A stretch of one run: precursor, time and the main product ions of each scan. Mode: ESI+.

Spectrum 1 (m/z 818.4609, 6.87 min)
#m/z	intensidad
135.0520	3
141.0726	3
177.1295	3
191.1115	3
269.0989	4
284.1905	3
348.2620	4
375.0703	4
379.1977	3
381.2271	3
401.2207	4
422.3508	4
445.2652	4
461.2301	4
466.2334	4
498.7190	3
529.7810	3
625.9306	4
637.8159	3
649.3666	4
658.3988	3
700.2399	4
703.4453	4
814.4808	3
815.4799	5
815.5207	5
816.4764	5
818.4637	100

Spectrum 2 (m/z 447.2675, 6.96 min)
#m/z	intensidad
105.0723	7
123.0468	5
139.1130	4
142.0861	4
147.1063	5
159.1155	5
172.9697	4
183.0688	5
184.0744	6
194.0859	4
236.9635	4
242.9312	5
250.0356	5
277.2192	6
320.1327	5
335.1049	6
350.1773	5
368.2074	5
369.2965	5
384.3341	5
387.3479	5
419.7825	5
429.2867	8
432.7115	5
442.0254	5
444.3239	6
445.2975	4
447.2696	100

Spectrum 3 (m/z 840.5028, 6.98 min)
#m/z	intensidad
132.0968	7
158.0581	7
205.0888	7
270.9763	7
293.1675	9
298.0705	8
341.2532	7
356.1574	7
357.1797	7
368.2231	7
399.2823	9
411.1877	7
443.1645	7
464.8214	8
500.7304	8
554.2795	8
566.8848	11
578.7468	8
610.1551	7
692.2752	8
719.4081	7
781.1959	7
806.2616	7
812.4041	7
836.5078	9
837.4191	7
837.5088	7
840.5079	100

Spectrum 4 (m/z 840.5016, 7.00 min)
#m/z	intensidad
103.0648	8
163.1167	11
195.0800	8
201.1101	8
259.0844	10
327.6648	11
334.1481	8
347.1235	8
365.0987	8
407.2349	8
415.2939	8
497.3167	8
503.2097	8
679.3619	8
682.5399	9
700.2834	10
718.4028	17
720.8275	9
730.4658	9
754.1256	9
778.4930	14
795.3205	8
798.3876	8
827.9286	8
837.6741	10
838.4962	15
838.5627	8
840.5139	100

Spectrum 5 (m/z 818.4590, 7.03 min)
#m/z	intensidad
239.2328	9
291.1944	8
305.1794	8
313.2755	13
319.1722	9
347.1453	8
371.1844	9
385.1227	11
390.2006	16
392.6889	10
396.1707	8
397.2147	10
399.2384	9
495.4052	9
521.2963	8
535.1863	9
538.2465	9
566.8826	9
581.1379	8
617.0115	9
638.3593	10
664.3769	9
687.3949	9
761.4269	9
800.4235	9
815.5160	11
816.4921	13
818.4641	100

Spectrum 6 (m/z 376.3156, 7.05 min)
#m/z	intensidad
129.0248	6
135.0752	5
137.8251	5
145.1002	7
239.1466	6
241.0120	6
261.1156	5
264.1179	5
266.1593	5
279.1410	7
289.1638	6
315.1462	6
317.2162	5
318.2378	6
327.1422	6
336.1805	6
349.1687	5
349.8720	5
350.2667	5
350.9784	5
354.1694	6
356.2773	5
357.3072	5
358.1465	6
364.1557	5
367.1200	5
372.8539	5
376.3190	100

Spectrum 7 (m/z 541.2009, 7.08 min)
#m/z	intensidad
119.0882	11
152.0787	11
183.1334	10
192.9869	10
195.1437	10
208.8130	9
209.0777	10
209.1237	9
251.0751	10
253.1108	10
261.2281	11
323.1807	9
338.9373	10
345.1645	10
353.2413	9
371.1460	10
405.9022	11
406.1347	10
463.2007	12
480.4819	20
489.4921	10
498.9882	10
504.2452	9
507.4971	12
507.5484	13
507.9879	10
539.2028	100
541.2038	91

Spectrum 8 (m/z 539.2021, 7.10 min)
#m/z	intensidad
143.0865	14
220.2168	13
233.1559	13
235.1359	18
254.0922	14
273.1851	15
275.1126	14
288.1697	16
288.9269	16
325.9950	13
339.1754	15
341.6684	14
396.1190	23
455.6678	14
466.3710	14
481.1755	14
490.2759	13
498.4830	15
503.2258	21
505.2465	32
507.2972	17
519.9338	18
530.2072	20
535.7925	14
536.1624	13
536.7939	16
537.3611	14
539.2076	100

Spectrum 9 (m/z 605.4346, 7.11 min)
#m/z	intensidad
109.1001	11
142.0956	9
143.1055	9
147.0766	11
155.1071	10
159.0828	10
189.0949	11
190.1527	12
228.1120	10
243.0429	9
250.1806	17
251.1318	16
259.0583	11
290.1832	9
305.1721	15
307.0923	13
321.1660	10
323.1269	10
335.1924	10
523.1923	11
532.2804	11
540.8959	9
541.3448	11
573.7876	11
589.4277	11
602.4159	12
603.3588	9
605.4365	100

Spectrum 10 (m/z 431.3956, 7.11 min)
#m/z	intensidad
105.0692	13
131.0695	8
147.0435	7
155.0823	6
163.1235	13
164.1246	6
212.1591	6
215.0471	8
226.9498	19
228.7858	6
233.1225	9
242.1347	7
253.1414	7
314.9624	7
333.1697	6
398.6936	8
402.7689	8
411.3124	12
413.3045	8
413.3914	15
414.3897	11
425.1734	8
426.1916	8
428.3347	10
429.1794	8
429.2869	6
429.8622	7
431.3989	100

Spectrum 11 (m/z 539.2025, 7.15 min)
#m/z	intensidad
149.1384	5
233.1409	4
236.1281	5
237.1445	4
239.1313	5
249.1837	5
252.1485	4
252.1927	5
269.0943	7
274.1235	5
283.0648	5
305.1760	7
330.1367	4
331.2838	4
375.2789	5
405.9625	4
424.1690	7
429.0190	4
441.1475	7
444.0110	4
467.2442	4
503.2282	11
505.2311	8
509.9949	4
523.3248	6
529.3420	5
535.7834	9
539.2079	100

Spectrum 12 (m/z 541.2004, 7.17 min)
#m/z	intensidad
235.1260	1
269.0854	1
373.1956	1
502.2234	1
503.2351	3
505.2243	2
539.2073	100
541.2053	74

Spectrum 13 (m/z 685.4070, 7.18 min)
#m/z	intensidad
142.0863	2
185.0468	2
211.1003	3
227.1396	3
229.0842	2
231.1218	3
243.9530	2
268.1209	3
277.1997	3
307.1574	3
313.2664	5
319.2258	3
327.0382	3
339.2051	3
350.2522	2
370.2383	2
428.7390	3
429.1765	8
430.1807	5
497.3097	18
498.3116	5
505.3590	3
561.1787	2
566.4047	3
593.0527	3
665.8093	2
683.4398	3
685.4120	100

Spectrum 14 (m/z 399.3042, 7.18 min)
#m/z	intensidad
129.1400	6
135.0060	7
139.1132	9
194.0779	6
201.0705	7
202.8748	6
232.0844	7
233.0985	7
237.1139	7
239.2484	5
247.1665	7
253.1038	7
255.2262	6
268.3083	7
271.1566	6
334.0970	7
340.9556	6
369.1058	6
376.7261	6
379.4058	10
381.2277	7
382.3107	8
383.3092	6
384.2956	5
397.2372	7
397.2690	11
397.4155	43
399.3070	100

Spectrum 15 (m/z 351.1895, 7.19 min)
#m/z	intensidad
112.9922	8
126.8775	11
135.0777	8
147.0317	9
171.0828	9
179.0578	10
205.0917	12
209.0557	8
227.0590	32
231.0522	11
235.1050	9
237.0680	8
239.2344	8
241.0772	9
245.0732	12
246.0757	8
251.0659	8
260.1841	12
275.1658	8
289.1776	9
306.3557	13
313.0234	9
313.2766	8
326.7036	8
345.1426	8
349.1805	10
349.2362	15
351.1908	100

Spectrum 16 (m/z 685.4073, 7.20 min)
#m/z	intensidad
133.0914	3
171.0999	4
183.0663	3
213.9225	3
221.1158	3
243.0867	4
247.1306	3
263.1134	3
269.1255	3
298.2871	3
314.2817	3
331.1429	3
333.1418	4
350.1422	3
360.2213	3
413.2727	3
429.1700	10
430.1806	5
446.6780	3
497.3084	17
498.3092	5
499.3245	3
523.3533	4
531.2304	3
541.2207	3
675.3066	3
682.8466	3
685.4120	100

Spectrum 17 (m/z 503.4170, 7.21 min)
#m/z	intensidad
105.0714	9
106.0744	13
107.0852	14
146.0973	9
147.0582	7
148.1106	7
156.0680	7
163.1243	10
171.1009	12
177.1166	10
215.0358	7
217.1304	23
227.1256	10
239.0700	7
249.0817	13
251.0855	9
270.2562	7
288.1769	7
292.1872	7
313.2627	12
338.1651	8
368.1507	7
379.1635	9
410.2402	7
413.3841	11
483.3676	21
501.3409	7
503.4226	100

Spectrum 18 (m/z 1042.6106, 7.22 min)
#m/z	intensidad
95.1285	3
112.0887	4
193.0840	4
211.0710	4
226.9521	3
251.1417	5
282.1551	4
305.2527	3
401.1218	4
409.1004	3
446.9768	4
449.4034	3
520.1934	3
536.2601	4
551.3416	4
565.1458	4
587.4785	3
590.1633	3
665.3115	4
860.5439	4
866.8953	4
882.5802	5
919.7113	4
965.8894	3
979.3692	4
1022.4551	3
1040.6132	45
1042.6173	100

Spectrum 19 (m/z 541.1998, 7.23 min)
#m/z	intensidad
69.0468	9
107.0852	11
175.1096	9
185.0155	8
190.0954	8
231.2187	8
268.0916	8
273.1198	13
274.0117	9
316.1861	8
325.0477	8
372.3129	10
374.2506	9
385.1544	7
390.2482	8
397.1422	13
397.1938	8
483.2783	8
499.3335	8
507.5042	10
508.2936	8
508.7199	10
514.3368	9
521.4150	8
523.3416	10
524.0630	9
539.2056	100
541.2056	57

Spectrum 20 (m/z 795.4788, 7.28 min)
#m/z	intensidad
181.0899	11
192.0731	9
198.0708	8
226.9540	12
275.1393	10
285.1367	8
291.0146	8
301.0927	9
313.2804	10
371.2051	9
375.0669	10
376.3243	9
382.2656	8
403.2686	9
429.1757	9
505.7480	9
506.3389	8
617.4240	9
617.4665	10
684.8288	9
721.4172	9
722.4117	10
723.4291	11
728.3315	10
757.1993	8
793.3848	9
793.4648	9
795.4879	100

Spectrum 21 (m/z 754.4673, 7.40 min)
#m/z	intensidad
109.1002	5
123.1175	6
148.0806	6
169.1335	5
224.2126	5
226.9534	6
247.9819	5
283.2563	5
320.7347	6
331.1801	5
396.2815	5
400.3364	5
413.2245	5
419.2811	5
450.3580	10
463.2649	5
475.2356	6
475.7303	5
547.4600	6
575.4228	20
577.4399	5
580.4135	6
693.4479	6
694.4496	23
695.4554	7
696.4656	5
736.3730	5
754.4715	100

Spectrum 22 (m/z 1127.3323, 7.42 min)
#m/z	intensidad
253.1037	1
269.0883	2
271.1153	1
307.0824	1
501.2092	2
502.2106	2
503.2133	1
537.1889	8
538.1970	2
539.1881	7
540.1907	2
541.1848	3
553.1875	1
569.3351	1
573.1674	53
574.1717	17
574.4351	1
575.1660	100
576.1696	28
577.1623	38
578.1658	13
579.1600	8
580.1664	2
581.1577	1

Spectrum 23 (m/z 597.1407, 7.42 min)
#m/z	intensidad
102.9112	10
188.0894	10
227.1785	11
232.1181	10
251.1982	10
257.2457	10
263.1552	12
275.0778	22
275.2000	24
277.0731	16
289.0591	10
293.0902	39
294.0914	22
295.0865	10
313.2839	13
329.0656	23
331.0651	21
389.2579	11
519.1995	10
521.1705	19
521.7281	11
559.2003	10
563.1447	14
577.8423	10
595.1488	66
595.3451	14
595.3984	10
597.1461	100

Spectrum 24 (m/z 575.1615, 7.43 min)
#m/z	intensidad
195.1338	2
231.1134	1
251.0969	1
269.0906	1
271.1076	4
273.1057	1
287.0670	1
289.0722	2
307.0820	1
308.0894	1
309.0815	2
381.2201	1
501.2146	8
502.2130	2
503.2116	3
504.2087	1
518.7019	1
536.1809	1
537.1887	4
538.2011	1
539.1934	5
540.1925	1
541.1879	2
553.1576	1
557.1518	1
573.0735	1
573.1688	66
575.1657	100

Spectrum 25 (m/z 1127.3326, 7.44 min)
#m/z	intensidad
171.1021	3
237.1049	2
250.0706	2
253.0939	2
267.0858	4
268.1047	2
269.0962	2
271.1095	3
291.1167	3
496.3497	2
501.2158	8
502.2087	2
537.1893	8
538.1907	3
539.1829	9
540.1834	3
541.1815	3
573.1686	68
574.1711	16
575.1649	100
576.1672	38
577.1631	67
577.4082	3
578.1610	8
578.4099	3
579.1640	16
580.1648	4
628.4178	2

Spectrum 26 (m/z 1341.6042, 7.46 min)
#m/z	intensidad
193.1307	9
222.0723	9
317.2835	13
326.2070	11
355.1363	11
433.1421	9
438.2304	10
536.3237	11
632.3148	9
679.3608	9
683.4177	12
685.4117	10
694.3181	11
719.0430	9
720.4310	10
769.4096	9
771.0278	9
793.5356	9
796.4252	9
839.4880	9
856.0010	9
917.2251	10
993.1729	10
1263.9906	12
1298.5586	10
1326.7777	9
1338.8029	10
1341.6089	100

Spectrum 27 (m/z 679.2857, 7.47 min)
#m/z	intensidad
114.0629	10
150.0998	10
366.1255	14
367.1289	9
374.3104	12
375.1206	9
375.1476	11
401.1423	13
406.7324	9
449.6559	10
473.1772	12
487.1993	12
499.3994	10
502.3745	11
528.2159	10
569.2159	9
595.2057	11
609.2258	9
639.7676	10
640.2761	13
644.2406	10
665.2800	11
665.6544	9
666.2655	12
668.7849	10
673.3057	10
677.4578	25
679.2905	100

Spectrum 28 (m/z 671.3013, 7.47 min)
#m/z	intensidad
111.0439	10
120.0798	19
128.1087	10
142.0914	10
149.1310	11
192.0674	13
193.1113	11
247.0771	11
251.1192	11
259.0776	11
291.1977	13
313.2731	12
323.1556	13
362.1269	11
371.1603	12
397.0702	11
442.6908	11
484.2079	11
484.7354	13
507.3683	21
508.3664	11
541.2616	11
567.4227	12
583.3395	12
607.8071	11
637.3428	11
649.3430	11
671.3083	100

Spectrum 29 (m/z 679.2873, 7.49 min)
#m/z	intensidad
170.0789	5
230.1544	5
275.1768	5
333.1454	6
353.1617	6
361.1366	5
366.1292	8
367.1265	6
377.1193	4
479.6774	5
500.2000	9
502.1821	4
521.7038	7
562.1700	4
594.7498	5
596.7255	4
621.3248	4
633.7711	4
639.2619	5
643.3506	5
646.2966	5
649.3220	9
665.2807	9
666.2861	4
676.4029	4
677.3282	5
677.4370	7
679.2901	100

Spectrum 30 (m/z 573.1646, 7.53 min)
#m/z	intensidad
113.0978	9
155.1045	9
196.0341	13
212.1271	10
213.1136	10
255.1812	9
267.0889	27
273.1093	9
275.2022	9
289.1534	10
289.1906	10
290.1796	11
305.1791	10
320.3247	9
346.7816	11
347.1671	9
359.1864	10
370.0193	9
371.1839	10
384.1153	9
402.1897	9
422.3956	9
469.9272	9
488.1321	10
537.1852	14
539.1771	9
544.7808	10
573.1671	100

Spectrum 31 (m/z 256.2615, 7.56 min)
#m/z	intensidad
66.9837	3
93.9616	3
102.0924	4
123.1152	3
149.1334	3
158.1555	3
159.1179	4
168.9704	3
177.0527	3
178.9963	3
180.1056	3
181.1593	3
189.1691	3
195.1353	5
204.1207	3
205.0173	3
212.1417	3
213.9193	6
214.1493	4
216.1487	3
231.0609	4
232.0602	3
234.1506	7
247.1364	3
253.8099	5
254.1080	4
254.1556	3
256.2634	100

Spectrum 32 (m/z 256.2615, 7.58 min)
#m/z	intensidad
101.9671	2
111.0857	2
121.1031	2
125.1335	2
137.1022	2
144.1381	2
145.1049	2
162.0861	2
177.1294	2
181.1673	2
189.1667	2
190.9107	2
195.1713	2
197.0775	2
209.1926	2
213.0178	2
213.9250	2
214.1229	2
214.9099	2
232.9279	2
233.0555	2
236.1309	2
246.2455	2
254.0698	2
254.0952	2
254.1707	2
254.2488	2
256.2623	100

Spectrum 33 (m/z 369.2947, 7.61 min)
#m/z	intensidad
93.0706	8
132.0898	7
149.0556	7
150.8613	6
153.0248	7
172.8073	6
189.0866	7
197.0524	7
222.0870	6
229.0807	7
275.2016	6
312.2839	8
320.1930	6
326.2140	8
327.2310	13
329.1932	8
330.1977	6
345.2159	6
345.2418	6
350.3670	6
359.7448	5
367.2074	5
367.2646	6
369.2971	100

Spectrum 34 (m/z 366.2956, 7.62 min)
#m/z	intensidad
133.0337	13
139.0402	17
143.0840	14
149.1333	15
151.0373	14
167.1439	14
179.1400	15
194.1219	19
196.8932	15
208.0372	15
246.0801	13
252.8818	12
269.0694	22
271.1134	12
282.2414	15
284.2072	14
286.3079	15
288.1189	13
291.7649	17
307.2473	14
323.2224	13
327.1996	15
328.9694	12
342.1870	17
347.1487	13
349.1708	17
350.2776	13
366.2953	100

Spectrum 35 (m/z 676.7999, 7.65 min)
#m/z	intensidad
120.0857	15
142.0856	37
174.0838	15
187.0509	14
188.0920	21
226.9486	14
284.1479	21
285.1643	18
337.1005	15
353.1725	21
369.2986	38
387.1520	17
402.1940	15
425.3170	22
500.2535	17
539.2865	17
562.5884	18
565.2678	16
594.3272	16
622.2967	14
627.3406	25
631.2393	16
656.5468	15
662.2885	32
662.8116	22
664.3049	16
667.1259	17
676.8057	100

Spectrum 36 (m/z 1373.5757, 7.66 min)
#m/z	intensidad
303.1111	4
389.1481	5
392.1806	4
411.1030	4
603.2537	6
631.3001	4
681.3807	5
684.4385	5
710.4252	5
717.4705	6
765.8047	6
768.1249	4
800.5156	4
1006.3560	4
1036.3606	7
1067.3585	5
1142.6199	5
1212.7059	4
1222.6569	4
1274.2147	5
1277.3280	4
1285.8768	4
1322.5712	4
1334.3647	4
1346.8899	4
1361.2791	4
1368.9183	4
1373.5918	100

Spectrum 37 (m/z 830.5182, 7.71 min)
#m/z	intensidad
131.0855	4
163.0937	3
194.1249	4
216.1431	4
226.9490	3
251.1856	4
278.1712	3
301.2085	3
323.1845	4
327.7402	4
365.0566	4
413.3494	3
484.8454	4
559.1580	4
560.8674	5
569.2876	4
674.2930	4
704.3866	6
705.7016	4
710.2765	4
712.4788	5
714.3182	4
722.8265	4
739.8428	3
753.4476	4
827.4688	4
828.5301	4
830.5220	100

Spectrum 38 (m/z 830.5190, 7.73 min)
#m/z	intensidad
133.0935	3
137.0692	3
164.9847	2
226.9506	3
320.1612	3
325.2086	3
347.1982	3
395.3313	2
410.2960	2
418.8900	3
427.2523	3
458.3054	2
463.7275	2
483.3668	3
572.2585	3
587.3875	3
631.4490	2
666.9335	3
700.7932	3
704.3837	3
711.4631	4
712.4713	4
751.9292	3
769.5297	3
780.5001	3
786.4969	3
827.4180	3
830.5240	100

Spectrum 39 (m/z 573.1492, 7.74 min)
#m/z	intensidad
193.0145	8
220.9380	8
226.9497	11
251.0782	7
269.0915	26
269.1610	9
271.0935	8
275.2036	8
305.0719	8
308.0899	7
326.1855	7
339.1754	7
373.1267	8
379.2831	7
385.1538	7
421.1127	8
453.2964	7
468.9704	10
487.2492	7
504.7054	8
505.2823	8
518.2744	8
537.1668	13
538.5936	11
539.1799	9
571.0976	7
571.1525	51
573.1530	100

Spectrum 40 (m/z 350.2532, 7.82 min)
#m/z	intensidad
123.1130	51
148.1144	58
153.0568	50
193.7921	55
220.9468	47
240.2340	61
285.1709	57
290.1323	76
295.1671	49
301.6953	74
307.1813	61
309.1446	51
313.1673	54
313.2789	55
328.2191	100
334.2311	55
345.2567	50
348.1882	64
348.2211	66

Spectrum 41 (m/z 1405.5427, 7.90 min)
#m/z	intensidad
139.1130	6
226.9624	7
229.2135	8
245.1384	8
281.1961	7
313.2696	7
339.1645	10
361.1166	6
361.1430	6
371.1881	6
373.2498	11
378.1833	7
385.1968	6
401.1372	6
548.7692	6
649.3281	13
711.7777	9
714.2701	100
715.1370	6
715.2737	46
716.2743	26
881.4974	7
902.4592	6
948.3422	6
1056.4178	7
1093.5610	6
1334.8579	8
1405.5519	67

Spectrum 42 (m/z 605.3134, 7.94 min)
#m/z	intensidad
107.0829	10
119.0099	10
123.0445	12
207.9682	10
234.1991	10
250.1795	16
263.1612	9
277.1759	15
277.2156	9
279.2437	9
287.2379	9
305.1615	10
306.8882	9
311.3526	9
317.2075	11
318.2197	10
335.2238	10
405.1964	11
407.2379	10
436.1205	9
445.7606	12
476.3484	14
513.2349	10
567.3332	11
602.4084	10
603.3173	100
603.4183	34
605.3136	56

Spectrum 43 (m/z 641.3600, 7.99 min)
#m/z	intensidad
121.0965	4
135.0820	3
158.9622	3
165.0894	3
184.1067	3
205.0770	3
208.1003	4
231.0698	3
245.1413	4
273.0566	3
289.1331	4
289.1838	3
293.2760	3
299.6800	3
303.1244	3
306.9057	3
313.2714	3
327.1959	3
331.1276	4
333.2487	4
349.1053	3
411.2152	3
435.0614	4
444.1151	4
621.4029	4
639.3901	4
639.5002	4
641.3642	100

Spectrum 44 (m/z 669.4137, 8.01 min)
#m/z	intensidad
91.0486	7
111.0418	8
111.1215	8
139.1107	7
189.2400	7
193.1279	7
195.1047	7
215.0180	8
228.9333	7
273.1851	7
279.1975	13
313.2696	14
315.1214	7
333.2411	9
334.1840	10
368.0700	7
381.1689	8
424.2343	9
460.8053	8
491.3837	7
497.3025	9
498.3060	7
590.3848	7
615.3317	7
661.8657	8
665.4337	7
667.3226	7
669.4150	100

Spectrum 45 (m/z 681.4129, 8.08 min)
#m/z	intensidad
95.0274	8
121.1009	7
201.0785	7
255.0731	8
289.1770	6
295.1635	7
313.2649	7
354.9709	6
394.7613	8
425.1713	9
427.2025	6
471.7968	7
474.9315	7
497.3082	11
520.7640	7
557.3937	7
573.9110	7
610.0507	7
621.2491	7
657.7705	6
662.4743	6
673.8975	8
677.4719	11
677.5718	6
678.4601	7
679.3964	9
679.4871	18
681.4148	100

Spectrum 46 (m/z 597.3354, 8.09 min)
#m/z	intensidad
109.0668	8
132.0600	7
155.0872	7
161.1374	7
179.1453	7
203.1834	9
207.1655	7
221.1478	7
249.1519	7
287.1906	7
289.1499	7
365.1548	8
375.2243	8
414.2878	7
419.7413	7
422.0111	8
453.1689	8
453.1985	9
481.2188	8
528.2520	7
542.5025	7
554.3112	8
558.9781	7
581.7560	9
594.4965	8
595.3406	10
595.3948	10
597.3365	100

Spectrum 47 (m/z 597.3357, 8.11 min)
#m/z	intensidad
111.1068	7
135.0797	6
149.1309	7
151.0740	7
156.9889	6
158.9644	8
211.1313	6
226.9507	11
246.1144	6
271.1594	6
281.1726	7
293.2101	15
294.2219	8
315.1990	6
320.1646	7
337.2173	6
339.1898	6
430.9166	7
450.3015	7
453.2326	7
460.8734	9
469.3063	7
482.3624	6
522.8189	7
560.4617	7
562.4702	7
595.3974	10
597.3404	100

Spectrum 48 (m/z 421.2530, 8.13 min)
#m/z	intensidad
133.0868	4
193.0531	4
195.0323	4
206.1614	4
208.0802	4
214.9187	5
263.1645	4
293.2897	4
299.0844	4
306.1462	5
313.1602	4
314.0870	5
321.1374	4
335.1557	5
335.2760	4
337.1624	4
345.1826	4
348.2012	5
357.1527	4
363.1404	4
373.9727	4
379.1898	4
391.6875	4
392.1917	4
396.4120	6
400.8420	4
419.2791	6
421.2574	100

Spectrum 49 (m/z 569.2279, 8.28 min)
#m/z	intensidad
97.0635	7
111.0795	7
153.0962	8
163.1469	8
165.1304	7
171.1008	7
226.9569	10
253.1825	7
274.1759	8
288.1797	7
288.9282	7
291.1500	7
291.1916	12
292.1949	12
311.2193	7
353.3084	8
355.2186	7
360.1187	7
361.1541	9
383.2087	8
410.2192	8
430.9138	7
449.7864	8
466.7404	7
498.9056	10
521.4548	8
523.1876	10
569.2275	100

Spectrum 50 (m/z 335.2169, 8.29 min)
#m/z	intensidad
95.0876	5
125.0926	4
146.8818	4
149.1844	4
180.8568	4
189.0401	5
200.9545	5
209.1610	5
211.0561	5
211.0764	6
223.0945	5
229.1922	4
235.1290	8
251.1064	4
256.8529	4
259.1287	5
283.9356	6
284.2073	5
284.7174	5
287.1200	4
293.2284	4
304.1815	5
313.1778	4
314.2105	4
314.6904	5
333.1503	4
333.2379	11
335.2182	100

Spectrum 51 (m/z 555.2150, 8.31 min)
#m/z	intensidad
132.0829	8
178.0816	8
185.0530	10
219.1844	8
220.1695	11
225.1104	9
239.8486	9
247.1458	8
271.1190	8
275.1984	8
276.2029	8
279.1209	10
283.2754	10
306.0871	10
312.1187	8
328.1434	10
373.2611	7
411.1992	10
415.8692	7
419.1954	7
420.8839	8
483.2686	8
519.4391	10
543.3467	9
548.1443	8
553.2244	93
553.6491	9
555.2198	100

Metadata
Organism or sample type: Cyanobacteria
Acquired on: maXis
Preparation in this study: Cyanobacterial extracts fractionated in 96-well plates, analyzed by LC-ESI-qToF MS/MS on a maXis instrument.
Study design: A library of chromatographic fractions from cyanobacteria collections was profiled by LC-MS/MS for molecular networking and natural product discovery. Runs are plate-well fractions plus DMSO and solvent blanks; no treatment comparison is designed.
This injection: method: LC-ESI-qToF MS/MS, maXis
Data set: Cyanobacteria
Repository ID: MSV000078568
